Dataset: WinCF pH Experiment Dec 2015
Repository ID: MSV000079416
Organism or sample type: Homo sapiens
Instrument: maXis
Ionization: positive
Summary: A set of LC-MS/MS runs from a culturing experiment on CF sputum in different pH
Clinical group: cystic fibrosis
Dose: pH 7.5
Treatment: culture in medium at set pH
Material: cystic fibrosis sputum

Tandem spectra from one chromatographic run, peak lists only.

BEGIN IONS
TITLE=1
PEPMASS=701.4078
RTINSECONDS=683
132.1051 10
162.0777 8
164.0220 8
166.0918 12
179.9733 9
184.0699 100
185.0815 10
278.8764 6
421.2760 6
467.5265 6
500.4004 8
505.2415 6
560.4990 7
561.5472 6
562.5046 13
568.8774 9
583.5461 8
584.4253 6
589.0528 7
600.5822 9
605.5910 11
606.5356 6
641.5024 7
685.4285 9
686.4316 7
686.5811 7
698.6140 7
701.4080 69
END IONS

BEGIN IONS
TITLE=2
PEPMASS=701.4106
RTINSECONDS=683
120.8803 12
124.9997 6
149.0444 13
162.0504 8
162.9945 8
184.0715 77
194.1312 9
205.0638 8
210.1537 6
283.2567 8
338.3048 7
445.1205 6
446.3334 7
501.4969 8
542.5583 9
558.5619 8
561.5048 8
562.5391 10
639.4925 7
641.6559 7
643.6617 6
649.4191 6
685.4019 7
685.4424 9
686.4326 6
699.5365 14
699.6035 6
701.4110 100
END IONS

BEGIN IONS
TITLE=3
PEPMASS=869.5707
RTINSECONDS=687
124.0877 6
149.0710 6
150.0655 7
165.1139 6
166.0942 7
204.1136 5
204.1233 5
205.1083 6
206.1125 4
206.8893 6
207.1225 100
208.1069 27
209.1043 34
210.1079 5
427.3059 4
END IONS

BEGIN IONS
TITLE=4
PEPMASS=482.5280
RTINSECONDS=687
92.0980 3
121.0614 3
121.0920 3
186.1378 3
226.2499 5
227.2480 6
240.2675 5
242.2829 3
254.2813 33
255.2827 7
256.2890 3
257.2680 4
257.3037 3
258.2746 8
259.2733 5
270.3118 3
274.0144 3
282.3109 10
286.3098 5
296.3244 4
310.3522 3
320.0692 3
385.1316 3
464.5177 16
465.5160 6
465.5267 8
480.5465 58
482.5265 100
END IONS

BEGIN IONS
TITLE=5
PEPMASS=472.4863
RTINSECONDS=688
113.1335 7
116.0552 7
131.1154 8
135.0020 8
172.1138 6
173.0697 5
173.1115 7
176.0665 9
191.1754 8
199.2127 7
202.0737 7
230.0526 9
266.9785 7
268.2957 7
280.2925 6
286.3052 5
298.2714 5
344.9800 5
359.2855 4
369.2220 8
385.2603 5
469.5189 6
469.5544 7
470.3113 5
470.3898 9
470.4973 6
470.5490 11
472.4849 100
END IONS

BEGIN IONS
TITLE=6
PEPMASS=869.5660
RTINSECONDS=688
47.9392 8
111.0960 8
150.0634 12
150.1063 7
153.0727 6
165.1109 18
166.1017 17
184.0769 6
203.1233 11
204.1185 11
204.1560 10
205.1097 12
205.1384 10
206.0933 7
206.1305 11
207.1205 100
208.1069 24
208.1187 11
208.1293 38
209.1048 39
210.1122 9
223.1669 6
335.2792 6
420.8764 6
609.5260 5
665.5087 6
685.4191 10
867.6973 6
END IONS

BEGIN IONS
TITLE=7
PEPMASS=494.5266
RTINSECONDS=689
109.0997 7
111.0917 7
181.0803 7
226.2531 7
231.1178 7
240.2697 14
242.2531 8
243.2716 6
254.2842 18
258.2636 7
267.2705 7
270.3096 7
277.2021 7
283.3088 7
312.3085 7
339.3167 7
365.3734 8
428.3434 6
451.5204 7
463.4941 7
478.5076 10
478.5424 9
479.5056 7
489.1639 6
492.2982 10
492.4613 7
492.5452 75
494.5289 100
END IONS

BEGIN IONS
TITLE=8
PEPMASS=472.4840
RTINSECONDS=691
102.0882 7
162.1257 6
166.1036 9
171.1398 7
181.1059 7
220.9983 6
224.0973 6
226.2506 5
234.0893 6
244.2806 7
245.1234 6
245.2790 5
255.2827 6
258.2744 6
259.2782 7
260.2842 7
273.2917 6
282.3093 5
286.3138 6
291.2575 6
298.3262 7
434.2808 7
451.4998 5
469.5223 6
469.9367 6
470.3136 6
470.3713 14
472.4835 100
END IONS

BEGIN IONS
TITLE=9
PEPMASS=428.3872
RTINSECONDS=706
118.0945 7
121.1141 8
123.0381 7
123.1219 7
124.0833 9
158.0940 8
172.1674 14
175.0817 10
175.1396 7
197.1227 6
226.2486 10
226.2815 9
256.0144 7
261.1579 7
292.1580 9
295.0841 7
296.3216 8
311.2916 9
336.2197 10
337.2119 8
338.2641 8
346.2114 7
371.1696 8
381.2331 7
382.1964 8
391.3607 10
426.4683 13
428.3878 100
END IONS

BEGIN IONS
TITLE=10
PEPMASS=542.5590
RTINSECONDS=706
256.2637 6
266.2822 9
268.3080 5
282.3134 8
283.3155 12
284.2921 11
286.3047 5
287.3099 6
521.5873 10
522.5209 9
522.5923 5
523.5206 6
539.5955 100
540.5988 45
542.5633 10
END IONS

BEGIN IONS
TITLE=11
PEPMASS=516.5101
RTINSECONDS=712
110.0572 20
124.0898 15
131.9293 21
132.1006 19
137.1284 16
159.1353 22
176.9911 18
227.0833 18
255.2480 15
264.2740 18
266.2516 16
279.9799 15
282.2789 30
282.3433 16
284.2538 17
288.1247 16
291.1595 20
300.3075 15
349.1949 21
436.4464 15
458.4331 21
473.8665 16
474.2046 16
495.5294 16
500.2853 16
514.3987 31
514.5309 100
516.5151 38
END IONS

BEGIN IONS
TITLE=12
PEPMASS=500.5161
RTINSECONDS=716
95.0863 12
124.0860 14
125.0836 13
126.0592 11
126.0860 14
135.1194 14
137.0723 12
145.0972 14
159.9711 11
162.0471 12
163.0431 11
165.1185 11
187.1397 18
206.1831 12
221.1428 13
244.1405 14
245.2601 15
253.1398 13
258.2832 11
287.3013 12
325.3683 12
359.2510 11
434.3714 11
437.1269 12
456.3191 11
497.5710 59
498.5638 12
500.5138 100
END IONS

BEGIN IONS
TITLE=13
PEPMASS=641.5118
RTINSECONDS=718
97.0624 12
109.0774 12
113.1000 16
125.0908 21
135.1180 14
150.0970 13
152.1155 12
158.0692 13
199.1517 13
252.2745 12
264.2599 21
277.2034 15
279.1596 13
282.2816 14
284.2814 15
311.1073 14
369.3072 15
387.2072 12
456.4827 13
536.5681 13
538.2695 12
575.5083 12
578.5454 14
621.6158 12
623.5363 12
623.6555 13
639.5750 17
641.5095 100
END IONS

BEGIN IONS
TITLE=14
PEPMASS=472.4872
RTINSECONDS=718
121.0618 9
123.1155 12
134.0180 11
148.1816 8
148.9850 14
162.9931 12
167.1100 10
212.2395 9
225.0753 10
227.2547 13
241.2769 12
245.2550 9
255.1090 9
256.2979 13
265.1182 10
296.2980 11
301.1391 10
309.1992 11
310.2769 9
344.2209 9
391.1800 10
431.3872 12
469.2950 13
469.5235 26
470.3220 12
470.3996 10
470.5168 25
472.4871 100
END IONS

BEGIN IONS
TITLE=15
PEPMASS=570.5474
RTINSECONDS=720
110.0098 9
125.0828 10
147.0565 11
166.1021 8
177.1190 8
207.1221 10
217.1248 8
247.2054 8
251.0900 10
252.1306 9
258.2693 11
282.2748 14
283.2558 17
284.2749 10
287.3238 13
300.2927 8
301.2800 10
307.3155 8
311.2275 8
311.2905 100
312.2943 29
315.1961 8
361.3481 9
450.5107 11
524.5372 8
567.5649 13
568.5861 14
570.5552 21
END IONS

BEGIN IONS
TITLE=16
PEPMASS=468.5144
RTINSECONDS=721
215.2686 4
226.2510 4
232.2573 4
240.2632 8
242.2829 4
244.2604 8
254.2840 12
258.2773 4
296.3310 4
450.4994 11
452.5114 6
466.5357 100
468.5143 88
END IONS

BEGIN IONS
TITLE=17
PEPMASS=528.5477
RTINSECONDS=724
123.0403 10
124.0899 11
165.1317 11
227.2573 8
254.2792 10
256.2904 9
260.1275 9
271.3231 9
272.2860 11
276.2406 9
282.3079 16
283.3156 17
286.2989 15
301.1386 9
305.1571 9
326.1874 10
374.1243 9
381.4347 10
437.5273 9
493.5517 10
500.4947 9
508.5396 12
512.5162 9
525.5781 26
525.6529 10
526.5240 10
526.5748 32
528.5507 100
END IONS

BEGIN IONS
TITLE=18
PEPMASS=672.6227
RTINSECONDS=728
137.1258 7
175.0258 6
176.0952 8
184.0711 8
190.1375 7
207.1375 7
213.0385 9
258.1809 8
355.2679 5
355.3804 5
358.3170 7
373.9193 5
381.2238 6
428.3350 6
469.3371 6
485.2452 7
494.5648 12
555.5419 6
603.3076 5
603.5322 6
613.5264 7
614.5108 10
615.4895 13
653.6382 6
656.5325 5
669.5229 7
670.6163 9
672.6207 100
END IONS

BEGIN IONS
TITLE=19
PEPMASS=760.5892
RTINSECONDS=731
114.0682 8
148.0074 6
182.0924 6
184.0713 100
184.1207 7
185.0756 20
269.1537 7
283.0794 11
285.1771 6
311.2792 7
339.1682 7
342.0887 11
430.3763 8
466.5530 9
470.4816 6
475.3538 7
485.5062 6
494.5666 16
495.5663 12
578.5168 7
616.5807 7
689.6343 6
719.5684 7
757.6202 6
757.6871 8
758.5676 7
758.6697 6
760.5953 14
END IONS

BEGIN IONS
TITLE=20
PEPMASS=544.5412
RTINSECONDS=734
107.0542 15
108.0850 15
120.9894 20
124.0831 20
135.1177 19
165.0576 18
166.0962 22
189.0460 12
197.0696 13
218.1179 14
234.1384 18
239.2551 14
269.0358 12
270.3089 14
271.3165 18
289.1314 14
295.1864 13
353.1628 13
415.2556 13
431.2668 12
447.3831 13
541.4459 24
541.5554 82
541.6639 15
541.7148 16
542.4970 24
542.5624 100
542.6776 24
END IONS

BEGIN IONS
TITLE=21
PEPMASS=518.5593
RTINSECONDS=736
107.9673 17
112.1169 17
115.0767 17
121.1054 30
147.1210 18
156.0759 20
191.1752 20
197.0753 22
256.2637 20
264.2672 18
268.2946 17
270.2786 30
270.3134 28
271.3102 19
280.2579 40
281.2758 18
282.3052 19
284.2811 16
291.2617 16
312.3319 16
320.2869 17
449.8003 16
502.4935 35
503.5060 20
514.5212 16
515.4506 16
516.4907 26
518.5626 100
END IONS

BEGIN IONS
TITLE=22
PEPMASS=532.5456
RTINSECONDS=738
120.9851 9
133.0989 12
140.1504 8
167.0764 11
175.1475 12
178.0614 10
182.0948 9
249.2495 12
255.2960 9
256.2516 10
258.1467 9
268.2964 11
269.3070 10
270.3254 8
287.1271 10
294.3162 9
357.1791 9
393.2858 9
475.2794 9
489.3942 9
514.4850 9
518.5177 9
525.7786 10
529.5463 21
529.6466 9
530.4200 10
530.5370 16
532.5443 100
END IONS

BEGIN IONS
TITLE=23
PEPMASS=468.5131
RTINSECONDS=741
170.1872 5
190.0945 5
197.0363 7
200.1909 5
201.2386 5
212.2389 5
216.2344 5
226.2504 17
227.2509 6
228.2821 7
230.2402 8
240.2614 15
244.2618 7
245.2538 6
254.2809 15
258.2757 13
268.2928 19
272.2961 7
282.3038 6
284.1606 5
286.2967 6
312.3321 5
343.2477 6
367.4146 5
450.5008 27
451.5011 6
466.5346 41
468.5139 100
END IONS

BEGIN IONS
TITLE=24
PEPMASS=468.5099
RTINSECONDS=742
114.0868 5
114.1335 5
149.0242 5
171.1915 5
175.1094 5
181.0735 5
216.2100 5
216.9268 7
226.2484 15
227.2472 16
230.2416 6
240.2640 20
241.2687 7
242.2765 5
244.2577 16
245.2662 5
254.2801 25
257.7563 5
258.2762 7
268.2974 20
286.3086 6
298.3092 5
314.3541 5
353.1748 5
380.4182 6
450.4987 26
466.5285 42
468.5098 100
END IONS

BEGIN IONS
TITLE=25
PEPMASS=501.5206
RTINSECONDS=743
95.0882 27
124.0895 29
137.0536 21
148.0550 21
148.9320 23
221.1103 27
244.2989 27
255.1077 31
256.2902 23
270.3080 26
271.1061 28
273.2576 21
286.2979 23
299.0472 25
305.2394 24
318.1864 25
319.2227 26
345.2342 24
347.2021 27
453.3639 21
457.2835 24
459.3177 30
484.4792 21
498.5794 81
499.2507 27
499.3473 26
499.5613 25
501.5166 100
END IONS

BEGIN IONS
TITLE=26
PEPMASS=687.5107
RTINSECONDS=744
135.1155 12
162.9930 13
166.0971 11
203.1239 12
207.1527 15
226.9499 15
249.0676 14
255.0103 12
304.2655 11
329.2610 12
353.2339 14
375.3291 12
377.2534 12
393.1755 12
430.1036 17
494.5588 34
494.5958 14
529.5140 14
543.4349 12
575.3122 11
619.5287 100
620.5224 16
622.5432 11
625.5776 11
645.6445 14
684.5548 13
684.6487 25
685.4348 19
END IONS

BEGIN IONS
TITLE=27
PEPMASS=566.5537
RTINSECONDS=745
95.0876 5
133.0805 5
236.2379 15
243.2830 6
252.2688 10
254.2803 5
264.2678 100
265.2706 31
266.2700 8
282.2782 40
282.3152 10
283.2762 7
283.3117 5
284.2943 6
285.3037 6
292.2935 6
300.3072 6
310.3095 5
310.3394 7
311.2899 8
452.4817 5
520.5878 8
537.2527 5
548.5341 7
548.5706 5
563.5356 7
564.5150 12
564.6260 10
END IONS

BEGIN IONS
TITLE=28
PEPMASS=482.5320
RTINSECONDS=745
111.0641 10
125.1002 8
139.0776 11
161.1286 8
226.2474 8
228.2276 11
228.2678 10
229.2468 11
240.2661 15
242.2473 15
254.2881 49
255.2844 10
256.2708 10
258.2713 11
259.3024 11
261.9565 11
268.2958 11
270.2744 15
286.3341 10
322.3302 10
324.3607 10
361.1859 8
417.3914 13
464.5244 13
465.5184 13
480.5472 76
480.6928 11
482.5320 100
END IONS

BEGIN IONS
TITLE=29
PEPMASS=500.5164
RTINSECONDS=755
123.0775 7
132.0960 8
144.9131 8
169.0475 8
175.0287 10
193.1871 8
255.2846 16
259.2717 8
261.1476 7
263.1690 9
268.2866 8
272.3223 7
286.3044 7
287.3017 7
324.3583 8
343.2025 8
344.2050 7
384.1762 8
417.2260 10
417.3722 7
479.5307 12
496.5696 9
497.5726 94
498.3658 9
498.4413 7
498.5777 26
498.5850 39
500.5150 100
END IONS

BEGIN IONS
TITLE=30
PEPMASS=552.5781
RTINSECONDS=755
111.0268 14
125.1282 20
132.0960 14
254.2815 40
256.2611 21
257.2515 23
264.2674 19
268.2912 34
269.3028 14
270.3128 27
282.3136 100
293.3070 16
296.3369 25
297.2155 33
299.3091 24
366.3625 14
425.1080 15
464.5108 24
492.5546 47
494.5605 41
495.5710 22
506.5729 17
510.5755 22
532.5225 19
533.5450 14
534.5573 35
550.5988 87
550.7179 14
END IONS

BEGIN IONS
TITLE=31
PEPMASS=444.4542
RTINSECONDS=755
106.0628 9
135.1175 8
149.0147 7
152.1517 9
193.0739 8
195.1872 6
198.9883 10
216.9125 6
226.0568 6
237.1132 7
251.1577 10
282.3163 6
295.1791 7
309.1667 11
313.1570 8
315.2575 8
325.3165 11
380.3710 7
385.2251 8
385.3070 9
394.3107 8
399.2843 7
401.3048 7
401.3367 9
402.1336 7
425.3990 10
442.3425 10
444.4523 100
END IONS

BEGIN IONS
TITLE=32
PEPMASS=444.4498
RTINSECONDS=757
125.0655 14
131.0785 10
135.1171 12
147.0527 12
148.0862 9
158.1456 7
158.9617 11
163.0657 9
190.0413 8
195.0922 8
203.1171 8
270.2716 10
273.1881 8
278.2517 8
283.1310 8
295.1474 8
307.2149 7
311.0978 7
330.7398 10
355.3011 8
372.8009 8
399.3109 10
401.2558 8
401.3241 10
425.8939 11
441.3298 9
442.3893 15
444.4493 100
END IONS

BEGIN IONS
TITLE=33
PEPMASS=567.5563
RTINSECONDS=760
103.0772 9
139.1077 9
149.1318 9
194.9992 8
226.2550 9
236.2310 8
245.2208 8
248.2435 9
252.2649 15
258.2877 8
264.2655 100
265.2688 14
282.2794 21
282.3119 43
283.2793 12
285.2946 21
292.2978 12
300.2878 10
311.2913 38
314.1761 10
381.1954 8
506.5904 12
507.5722 13
564.5071 12
564.6032 10
565.5176 15
565.6024 13
565.6626 12
END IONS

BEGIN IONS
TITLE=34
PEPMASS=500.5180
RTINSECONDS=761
123.0448 10
124.0856 8
133.0898 10
137.1404 10
162.9956 8
183.0108 12
197.0698 10
198.9917 10
208.8932 10
221.1171 9
223.0220 8
235.1558 10
244.2658 11
250.2299 9
254.2800 8
255.2791 11
256.2659 9
268.2953 9
269.2892 9
294.1801 8
315.1455 10
350.2403 9
389.2594 10
457.4034 16
497.4446 10
497.5727 55
498.5733 27
500.5169 100
END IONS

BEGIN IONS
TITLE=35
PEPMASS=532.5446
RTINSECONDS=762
111.0877 11
123.1108 11
135.0044 13
149.0974 10
150.9747 12
153.1614 11
158.9674 10
193.0023 10
230.2368 11
231.0851 10
263.1210 11
265.1855 13
268.3187 12
269.2965 11
284.2971 12
293.2462 10
319.2484 10
355.1154 11
425.2847 10
454.3816 10
517.4377 10
529.3893 12
529.4619 11
529.4966 9
529.5573 17
530.3967 10
530.5438 24
532.5436 100
END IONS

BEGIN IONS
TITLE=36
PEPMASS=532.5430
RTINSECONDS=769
107.0785 15
113.0889 14
123.0906 12
141.1400 13
151.1503 15
158.9670 17
167.1452 16
179.1074 19
186.1212 13
268.2960 20
271.1880 12
279.1217 14
284.2766 12
309.1628 12
329.1443 13
342.1974 15
369.1641 12
400.1502 19
417.9648 14
426.2845 12
436.4828 17
464.2990 13
489.3133 12
513.5232 19
517.5314 16
529.5446 27
530.5420 33
532.5428 100
END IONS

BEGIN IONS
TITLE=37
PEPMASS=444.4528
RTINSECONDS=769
95.0824 14
105.0721 16
106.9510 21
109.1059 14
119.0790 11
124.0873 11
163.0304 16
187.0934 10
190.0800 20
194.1607 14
212.0763 11
265.1298 13
304.1499 18
312.3342 14
329.1732 17
330.1622 11
330.3464 15
349.1867 11
349.2796 11
351.1732 12
381.2395 12
386.2826 14
399.2242 13
401.3162 12
420.0890 16
442.3126 12
442.4966 11
444.4527 100
END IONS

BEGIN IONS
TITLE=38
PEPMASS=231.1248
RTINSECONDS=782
93.0410 9
107.0618 10
108.0395 11
108.0614 18
109.0730 11
123.0931 9
125.0740 16
131.0677 14
132.0824 9
133.0780 11
144.0745 9
147.0767 8
148.0840 100
149.0739 44
150.0713 12
150.0991 10
157.0671 14
160.0872 12
161.1050 9
172.0815 34
173.0776 10
173.0959 10
174.0781 8
175.0552 9
176.0772 12
186.0957 14
189.1169 11
204.1164 9
END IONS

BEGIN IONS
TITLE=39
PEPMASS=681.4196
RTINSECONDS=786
145.0766 12
155.1785 11
174.1470 12
175.0979 11
216.9201 12
242.2045 11
253.2520 14
257.1837 13
258.2784 13
275.2742 11
280.2272 19
310.3007 11
325.0770 16
326.0699 11
335.1788 12
356.3615 12
358.3532 13
381.1365 51
398.3335 19
433.0161 14
437.1897 24
457.1785 18
494.5810 25
539.5117 11
622.5844 14
665.3066 11
679.6054 14
681.4212 100
END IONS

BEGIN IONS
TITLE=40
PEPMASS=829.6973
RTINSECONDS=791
124.0879 5
167.1022 5
184.0719 100
185.0788 10
264.2662 24
265.2744 6
282.2771 7
283.0273 5
325.2192 5
368.3832 5
378.2737 5
494.5596 8
618.6245 5
630.5601 6
630.6169 17
631.6135 11
632.6260 6
647.5153 5
648.6360 11
649.6281 6
768.6042 5
771.4893 5
810.6793 6
811.6807 6
827.5622 7
827.7397 5
828.0427 5
829.7062 5
END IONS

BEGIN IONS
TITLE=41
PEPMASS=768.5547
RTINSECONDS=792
139.0605 18
146.9794 29
148.0870 20
164.0062 79
184.0703 100
196.0050 20
197.2259 19
247.1230 20
258.1083 19
429.2215 18
431.8491 18
442.7196 19
494.5574 24
508.5500 25
577.5018 26
587.5013 17
603.5313 20
624.4999 17
625.5108 31
627.5433 47
628.5289 18
723.4999 77
724.5118 21
725.5104 20
726.5286 26
766.5308 36
766.6086 20
768.5450 49
END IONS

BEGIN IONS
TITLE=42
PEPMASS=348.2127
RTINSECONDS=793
107.0562 8
124.1009 10
148.0840 50
149.0222 10
149.0914 17
165.1102 8
167.1225 11
172.9234 9
179.1079 8
184.0744 7
186.0919 9
189.1115 14
190.0887 9
191.0827 10
204.1165 12
206.0809 7
206.1407 43
207.1387 14
225.1106 7
230.1372 100
231.1383 28
232.1455 15
248.1472 24
249.1583 7
267.1543 8
291.1698 10
303.1565 9
307.1431 8
END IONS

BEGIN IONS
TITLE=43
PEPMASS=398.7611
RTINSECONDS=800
128.1013 13
168.0338 14
184.0727 43
198.0534 12
264.2654 23
265.2732 17
277.1404 13
293.1479 25
295.1936 17
296.1889 13
319.1912 53
320.1939 29
321.2111 31
323.1908 17
329.2216 12
331.2148 24
337.2016 100
338.2086 20
339.2175 66
341.2214 22
355.2164 21
357.2308 30
357.7480 12
377.1031 13
379.2454 14
386.3039 15
386.4290 15
391.7659 18
END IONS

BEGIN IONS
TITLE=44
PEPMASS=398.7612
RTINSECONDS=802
105.1053 13
156.9964 13
163.0137 19
181.0284 26
184.0721 28
222.0169 19
232.9250 24
234.1420 15
240.0250 13
251.1366 14
255.9986 23
261.1872 12
269.1407 14
313.1932 13
319.1941 85
331.2155 25
334.2511 16
337.2045 100
338.2101 56
339.2161 29
340.2099 16
354.2386 15
355.2194 21
357.2347 19
361.2716 12
370.2391 23
380.2657 13
388.2552 13
END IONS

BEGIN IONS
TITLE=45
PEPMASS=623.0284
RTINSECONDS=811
111.0920 94
113.0617 79
237.9255 65
300.9316 63
307.9520 55
307.9764 77
342.9195 76
343.1110 72
351.9421 76
370.8630 64
381.9474 67
404.7616 69
411.9161 65
415.9688 64
416.8044 64
425.8016 72
426.8154 82
433.3830 64
455.1237 60
475.9972 58
477.9896 82
516.8904 56
521.7382 79
540.0079 100
541.0081 58
548.1326 86
558.0862 63
575.3021 87
END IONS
